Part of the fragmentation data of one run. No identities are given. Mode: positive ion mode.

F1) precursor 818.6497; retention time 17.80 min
dominant (>50%) | 184.073
major (15-50%) | 104.107	818.650
minor (4-15%) | 185.076	132.101	816.598
trace (<4%) | 815.621	798.599	146.982	86.097	814.618	799.602	196.073	490.332	125.000

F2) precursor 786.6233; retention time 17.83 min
dominant (>50%) | 184.073
major (15-50%) | 104.107	786.622
minor (4-15%) | 185.076	132.102
trace (<4%) | 86.096	783.609	784.594	146.981	124.999

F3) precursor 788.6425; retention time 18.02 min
dominant (>50%) | 184.073
major (15-50%) | 104.107
minor (4-15%) | 788.643	786.625	185.076	132.102
trace (<4%) | 86.097	146.981	124.999	186.078	785.590

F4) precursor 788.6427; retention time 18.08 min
dominant (>50%) | 184.073
minor (4-15%) | 104.107	788.644	786.620	185.077
trace (<4%) | 86.097	132.101	124.999	146.982

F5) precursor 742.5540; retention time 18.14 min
dominant (>50%) | 184.073
major (15-50%) | 388.204	742.553	740.556
minor (4-15%) | 390.201	146.981	389.206	86.097	119.085

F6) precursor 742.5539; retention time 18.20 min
dominant (>50%) | 184.073
major (15-50%) | 388.204	742.554
minor (4-15%) | 390.202	740.557	389.208	216.138	86.097	146.981
trace (<4%) | 185.077

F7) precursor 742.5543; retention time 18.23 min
dominant (>50%) | 184.073
major (15-50%) | 388.203	742.554
minor (4-15%) | 740.554	390.202	389.206	146.981	216.138	86.098	119.085

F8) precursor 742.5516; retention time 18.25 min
dominant (>50%) | 184.073
major (15-50%) | 388.204	742.553
minor (4-15%) | 389.207	390.203	740.556	119.085	146.981	216.139
trace (<4%) | 136.111

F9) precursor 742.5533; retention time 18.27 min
dominant (>50%) | 184.073
major (15-50%) | 388.204	742.553
minor (4-15%) | 390.201	389.206	740.557	216.138	119.085
trace (<4%) | 136.112

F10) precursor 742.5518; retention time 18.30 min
dominant (>50%) | 184.073
major (15-50%) | 388.203	742.553
minor (4-15%) | 390.202	389.207	740.556	216.139	119.086
trace (<4%) | 185.074

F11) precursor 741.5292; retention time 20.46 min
dominant (>50%) | 184.073
major (15-50%) | 741.529
minor (4-15%) | 655.492	86.096	185.076
trace (<4%) | 125.001	656.496

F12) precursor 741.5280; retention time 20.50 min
dominant (>50%) | 741.528	184.073
major (15-50%) | 655.491
minor (4-15%) | 656.494	569.455
trace (<4%) | 185.077	124.999	657.496	86.097

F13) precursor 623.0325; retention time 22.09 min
dominant (>50%) | 623.033	540.007
major (15-50%) | 477.990	475.994	393.972	558.018	455.988	331.954	413.977	415.973
minor (4-15%) | 541.008	351.960	457.984	290.927	289.943	269.937	329.957

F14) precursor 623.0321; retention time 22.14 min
dominant (>50%) | 623.033	540.006
major (15-50%) | 477.989	393.971	558.017	413.976	455.988	475.994	331.954	351.961
minor (4-15%) | 415.973	289.943	269.937	541.010	353.955	457.983	291.938	290.928	125.991	287.950	267.940

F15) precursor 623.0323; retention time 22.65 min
dominant (>50%) | 623.032	540.006
major (15-50%) | 477.989	475.993	558.017	393.971	455.988	331.954	413.977	415.972
minor (4-15%) | 289.943	351.960	541.009	125.991	269.936	457.984	395.966	290.927	329.959	311.947	333.951	291.938

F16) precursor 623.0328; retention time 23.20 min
dominant (>50%) | 623.032	540.007
major (15-50%) | 477.990	393.970	558.017	475.994	455.987	331.954	413.977	415.973
minor (4-15%) | 351.961	289.943	269.937	541.009	125.991	457.983	353.955	291.939	290.927	333.951	287.947	329.958

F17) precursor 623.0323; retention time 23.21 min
dominant (>50%) | 623.033	540.007
major (15-50%) | 477.990	393.971	558.016	475.994	455.987	413.978	331.954	351.959	415.972
minor (4-15%) | 289.943	541.009	269.937	457.984	291.939	329.959	125.992	353.956	290.926	287.948	373.964

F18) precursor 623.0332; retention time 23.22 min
dominant (>50%) | 623.033	540.007
major (15-50%) | 477.990	393.971	475.994	558.017	455.988	331.953	415.973	413.977
minor (4-15%) | 351.961	289.942	457.984	541.010	291.938	287.948	125.991	269.937	333.949	329.957	311.946	353.955

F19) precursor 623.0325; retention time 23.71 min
dominant (>50%) | 623.032	540.007
major (15-50%) | 477.991	558.017	393.971	475.995	455.987	413.977	415.973	331.954	351.960
minor (4-15%) | 289.943	541.009	290.927	291.939	269.937	457.985	373.963	125.992	353.956	395.968	333.948

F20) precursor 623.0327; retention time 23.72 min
dominant (>50%) | 623.032	540.006
major (15-50%) | 477.989	393.970	558.015	475.994	455.987	413.976	415.972	331.953	351.960
minor (4-15%) | 289.944	290.926	541.008	353.956	269.937	457.982	125.992	274.932	329.958	478.992	373.966

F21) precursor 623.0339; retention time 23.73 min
dominant (>50%) | 623.033	540.006	477.989
major (15-50%) | 393.970	558.017	475.993	455.987	413.977	331.954	415.972	351.960
minor (4-15%) | 289.943	541.009	457.984	125.991	353.955	291.939	391.974	269.935	395.967	333.950	274.932

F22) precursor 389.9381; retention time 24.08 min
dominant (>50%) | 251.847	249.850
major (15-50%) | 253.845	148.087
minor (4-15%) | 303.167	277.188	223.852	122.071	201.113	260.162	189.113	231.135	243.135	218.139	252.851

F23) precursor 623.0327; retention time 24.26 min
dominant (>50%) | 623.032	540.006
major (15-50%) | 477.989	475.994	558.016	393.971	331.953	455.987	415.973	413.978
minor (4-15%) | 351.960	289.943	269.937	457.984	353.957	290.927	248.978	125.992

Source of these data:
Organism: Agelas (sponge)
Sample: method: C18 reversed phase, positive ESI, Bruker ImpactII Qq-TOF; extract: dichloromethane-methanol (1:1); material: frozen sponge tissue; setting: Solomon Islands
Dataset: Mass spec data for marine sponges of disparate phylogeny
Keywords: Marine sponge, Natural products
